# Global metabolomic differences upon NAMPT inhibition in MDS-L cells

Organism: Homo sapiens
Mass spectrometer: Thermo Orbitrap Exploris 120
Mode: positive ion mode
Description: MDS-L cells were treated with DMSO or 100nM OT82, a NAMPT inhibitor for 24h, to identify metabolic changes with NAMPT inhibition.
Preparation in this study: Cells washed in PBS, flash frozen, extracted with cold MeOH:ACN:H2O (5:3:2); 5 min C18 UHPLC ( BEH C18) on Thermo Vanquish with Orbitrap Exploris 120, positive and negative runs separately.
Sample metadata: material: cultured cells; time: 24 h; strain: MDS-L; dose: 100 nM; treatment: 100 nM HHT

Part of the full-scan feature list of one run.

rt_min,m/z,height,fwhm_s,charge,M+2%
3.80,188.979,2.9e6,2,-,-
3.80,226.012,2.7e6,2,1,47
3.80,161.970,2.5e6,1,-,-
3.80,117.960,2.2e6,2,-,-
3.80,133.530,1.8e6,2,-,-
3.80,143.981,1.6e6,2,-,-
3.80,108.518,1.6e6,2,-,-
3.80,112.517,1.5e6,2,-,-
3.80,78.999,1.3e6,2,-,-
3.80,181.014,1.3e6,2,-,-
3.80,133.033,1.3e6,2,-,-
3.80,163.965,1.2e6,1,-,-
3.80,92.504,1.2e6,2,-,-
3.80,120.526,1.1e6,2,-,-
3.80,211.010,1.1e6,2,-,-
3.80,157.989,1.0e6,2,-,-
3.80,291.885,9.6e5,1,-,-
3.80,69.994,9.2e5,2,-,-
3.80,307.900,8.6e5,2,-,-
3.80,101.010,8.2e5,2,-,-
3.80,208.015,8.2e5,2,-,-
3.80,102.509,7.9e5,2,-,-
3.80,123.040,7.3e5,2,-,-
3.80,190.978,6.8e5,2,-,-
3.80,98.961,6.6e5,1,-,-
3.80,106.520,6.1e5,2,-,-
3.80,182.022,5.6e5,1,-,-
3.80,145.980,5.4e5,2,-,-
3.80,134.530,5.2e5,1,-,-
3.80,125.972,5.2e5,1,-,-
3.80,83.038,4.9e5,2,-,-
3.80,182.985,3.2e7,4,1,-
3.80,141.959,1.4e7,5,1,35
3.80,109.522,6.1e6,2,-,-
3.80,167.013,4.1e6,2,1,-
3.80,125.986,3.4e6,2,-,-
3.80,89.008,2.8e6,2,-,-
3.80,287.889,2.3e6,2,1,-
3.80,181.988,2.2e6,2,-,-
3.80,91.006,1.5e6,2,-,-
3.80,328.915,1.5e6,2,1,-
3.80,101.012,1.4e6,2,-,-
3.80,760.586,1.3e6,4,-,-
3.80,140.962,1.3e6,2,-,-
3.80,120.026,1.2e6,2,-,-
3.80,113.528,1.1e6,2,-,-
3.80,138.995,1.0e6,3,-,-
3.80,271.917,9.3e5,2,-,-
3.80,143.997,7.3e5,2,-,-
3.80,786.602,7.2e5,3,1,-
3.80,92.006,6.7e5,1,-,-
3.80,133.975,6.6e5,2,-,-
3.80,121.023,5.5e5,1,-,-
3.80,305.899,5.2e5,2,-,-
3.80,104.031,5.2e5,2,-,-
3.80,79.018,4.8e5,1,-,-
3.81,102.034,2.0e7,2,-,-
3.81,90.526,1.0e7,3,-,-
3.81,81.521,5.4e6,2,-,-
3.81,205.017,4.2e6,4,1,-
3.81,98.014,3.8e6,2,-,-
3.81,119.014,3.2e6,6,-,-
3.81,122.547,2.5e6,2,-,-
3.81,163.991,2.1e6,3,-,-
3.81,180.990,1.8e6,4,1,-
3.81,102.536,1.7e6,2,-,-
3.81,153.993,9.8e5,2,-,-
3.81,183.986,7.8e5,3,-,-
3.81,108.023,7.2e5,7,-,-
3.81,150.996,5.7e5,2,-,-
3.81,184.485,5.7e5,2,-,-
3.81,420.764,5.6e5,3,2,-
3.81,200.000,5.5e5,4,-,-
3.81,70.013,5.0e5,2,-,-
3.81,133.032,4.9e5,2,-,-
3.81,154.990,2.5e7,24,1,-
3.81,110.522,9.6e6,23,-,-
3.81,407.756,1.3e6,3,2,-
3.81,131.022,5.2e5,5,-,-
3.82,110.020,1.1e8,23,-,-
3.82,109.023,7.1e6,23,-,-
3.82,130.522,3.1e6,4,-,-
3.82,195.993,3.0e6,18,-,-
3.82,130.533,2.7e6,6,-,-
3.82,149.988,1.5e6,1,-,-
3.82,152.995,1.4e6,16,-,-
3.82,178.991,1.1e6,5,-,-
3.82,761.589,6.3e5,4,1,-
3.82,876.118,4.8e5,3,-,-
3.82,125.530,8.9e5,4,-,-
3.82,105.016,7.8e5,5,-,-
3.83,126.972,2.6e6,7,-,-
3.83,167.999,4.0e6,7,-,-
3.83,116.524,2.9e6,5,-,-
3.83,156.991,2.6e6,2,-,-
3.83,149.988,1.3e6,5,-,-
3.83,168.999,4.8e5,4,-,-
3.84,68.993,1.8e6,7,-,-
3.86,147.031,5.4e5,6,-,-
3.86,173.030,5.3e5,11,-,-
